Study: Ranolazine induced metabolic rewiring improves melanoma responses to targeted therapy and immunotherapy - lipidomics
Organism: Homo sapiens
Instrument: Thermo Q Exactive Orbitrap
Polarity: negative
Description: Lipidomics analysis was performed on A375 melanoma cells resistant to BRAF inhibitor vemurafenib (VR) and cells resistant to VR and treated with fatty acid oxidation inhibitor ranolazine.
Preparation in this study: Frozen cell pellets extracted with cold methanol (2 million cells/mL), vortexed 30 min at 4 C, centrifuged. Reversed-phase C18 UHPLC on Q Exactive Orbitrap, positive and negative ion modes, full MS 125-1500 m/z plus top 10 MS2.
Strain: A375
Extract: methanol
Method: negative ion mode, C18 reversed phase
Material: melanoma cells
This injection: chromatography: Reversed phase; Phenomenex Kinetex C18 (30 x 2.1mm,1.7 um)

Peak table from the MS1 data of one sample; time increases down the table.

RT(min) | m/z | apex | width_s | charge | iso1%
3.01 | 593.5153 | 1.0e5 | 11 | - | -
3.01 | 221.3897 | 9.3e4 | 3 | - | -
3.01 | 607.5675 | 7.6e4 | 13 | - | -
3.01 | 301.2021 | 5.4e4 | 36 | - | -
3.01 | 443.2649 | 5.0e4 | 6 | - | -
3.01 | 637.5414 | 4.8e4 | 6 | - | -
3.01 | 413.2545 | 4.6e4 | 7 | - | -
3.01 | 797.5334 | 4.6e4 | 6 | - | -
3.01 | 255.1601 | 4.3e4 | 9 | - | -
3.01 | 197.1177 | 4.1e4 | 24 | - | -
3.02 | 449.2945 | 1.6e5 | 10 | 1 | 32
3.02 | 707.4280 | 1.6e5 | 3 | - | -
3.02 | 685.5265 | 1.5e5 | 3 | - | -
3.02 | 783.3790 | 1.1e5 | 2 | - | -
3.02 | 479.4473 | 8.2e4 | 18 | - | -
3.02 | 341.2698 | 6.8e4 | 12 | - | -
3.02 | 535.4736 | 6.5e4 | 12 | - | -
3.02 | 385.2233 | 6.5e4 | 15 | - | -
3.02 | 623.5260 | 4.9e4 | 5 | - | -
3.02 | 451.3794 | 4.7e4 | 6 | - | -
3.02 | 411.3117 | 4.6e4 | 5 | - | -
3.04 | 1225.7431 | 1.5e5 | 4 | 1 | 72
3.04 | 1098.6784 | 1.4e5 | 3 | 1 | 63
3.04 | 647.4663 | 1.2e5 | 3 | - | -
3.04 | 806.5565 | 8.1e4 | 6 | - | -
3.04 | 505.4628 | 6.8e4 | 5 | - | -
3.04 | 744.5194 | 6.8e4 | 3 | - | -
3.04 | 745.5514 | 6.0e4 | 7 | - | -
3.04 | 533.2968 | 5.1e4 | 6 | - | -
3.04 | 253.1808 | 4.9e4 | 9 | - | -
3.04 | 333.1922 | 4.6e4 | 7 | - | -
3.05 | 969.5650 | 1.2e5 | 6 | - | -
3.05 | 746.5356 | 1.2e5 | 3 | - | -
3.05 | 1038.6591 | 9.3e4 | 3 | - | -
3.05 | 481.4627 | 7.6e4 | 9 | - | -
3.05 | 136.0755 | 4.7e4 | 21 | - | -
3.06 | 811.9633 | 1.5e5 | 3 | 2 | 124
3.06 | 673.5277 | 1.0e5 | 3 | - | -
3.06 | 346.1773 | 9.2e4 | 3 | - | -
3.06 | 137.0708 | 7.6e4 | 21 | - | -
3.06 | 303.1815 | 6.6e4 | 11 | - | -
3.06 | 168.1020 | 5.8e4 | 5 | - | -
3.06 | 367.2854 | 4.7e4 | 8 | - | -
3.07 | 871.5720 | 1.2e5 | 5 | - | -
3.07 | 287.1866 | 5.7e4 | 37 | - | -
3.07 | 531.2812 | 5.1e4 | 11 | - | -
3.07 | 475.2912 | 5.0e4 | 10 | - | -
3.08 | 722.5346 | 1.4e5 | 4 | - | -
3.08 | 699.4971 | 1.2e5 | 4 | - | -
3.08 | 897.5876 | 1.1e5 | 5 | - | -
3.08 | 551.5050 | 8.2e4 | 12 | - | -
3.08 | 799.5503 | 5.7e4 | 3 | - | -
3.08 | 455.2655 | 5.3e4 | 8 | - | -
3.08 | 187.1332 | 5.1e4 | 38 | - | -
3.08 | 299.2229 | 5.0e4 | 9 | - | -
3.08 | 534.3538 | 4.2e4 | 7 | - | -
3.09 | 888.4765 | 1.5e5 | 4 | - | -
3.09 | 773.5821 | 8.3e4 | 2 | - | -
3.09 | 311.2231 | 7.6e4 | 31 | - | -
3.09 | 539.3259 | 6.0e4 | 10 | - | -
3.10 | 225.0248 | 1.6e5 | 4 | - | -
3.10 | 240.0583 | 1.3e5 | 4 | - | -
3.10 | 241.0563 | 1.0e5 | 12 | - | -
3.10 | 686.4770 | 8.4e4 | 8 | - | -
3.10 | 779.5880 | 5.9e4 | 4 | - | -
3.10 | 433.2077 | 5.7e4 | 22 | - | -
3.10 | 153.0910 | 5.7e4 | 38 | - | -
3.10 | 791.5197 | 5.7e4 | 2 | - | -
3.10 | 256.1999 | 5.0e4 | 5 | - | -
3.10 | 195.1020 | 4.3e4 | 3 | - | -
3.11 | 875.4752 | 1.4e5 | 3 | - | -
3.11 | 939.5956 | 1.0e5 | 5 | - | -
3.11 | 938.5901 | 7.8e4 | 3 | - | -
3.11 | 487.2550 | 7.4e4 | 10 | - | -
3.11 | 535.4109 | 7.3e4 | 6 | - | -
3.11 | 589.1460 | 7.1e4 | 8 | - | -
3.11 | 817.5350 | 6.7e4 | 2 | - | -
3.11 | 157.0972 | 4.8e4 | 6 | - | -
3.12 | 799.9629 | 1.2e5 | 4 | 2 | 82
3.12 | 691.5124 | 1.2e5 | 3 | - | -
3.12 | 1464.8959 | 9.6e4 | 3 | - | -
3.13 | 1467.1113 | 1.2e5 | 3 | - | -
3.13 | 846.5504 | 1.2e5 | 3 | - | -
3.13 | 740.5000 | 1.0e5 | 3 | - | -
3.14 | 1496.0823 | 1.1e5 | 4 | - | -
3.14 | 714.5533 | 9.1e4 | 5 | - | -
3.14 | 399.2387 | 6.6e4 | 25 | - | -
3.15 | 1493.1274 | 1.5e5 | 5 | - | -
3.15 | 285.2076 | 1.2e5 | 126 | - | -
3.15 | 519.3906 | 8.2e4 | 26 | - | -
3.16 | 359.1720 | 1.3e5 | 106 | - | -
3.16 | 551.5412 | 1.2e5 | 8 | - | -
3.16 | 700.4936 | 1.0e5 | 8 | - | -
3.16 | 371.1719 | 9.9e4 | 106 | - | -
3.16 | 509.4940 | 9.0e4 | 12 | - | -
3.16 | 341.1607 | 8.0e4 | 8 | - | -
3.16 | 355.1763 | 7.1e4 | 35 | - | -
3.16 | 359.2079 | 6.9e4 | 27 | - | -
3.16 | 347.1712 | 6.5e4 | 12 | - | -
3.16 | 457.2810 | 6.2e4 | 13 | - | -
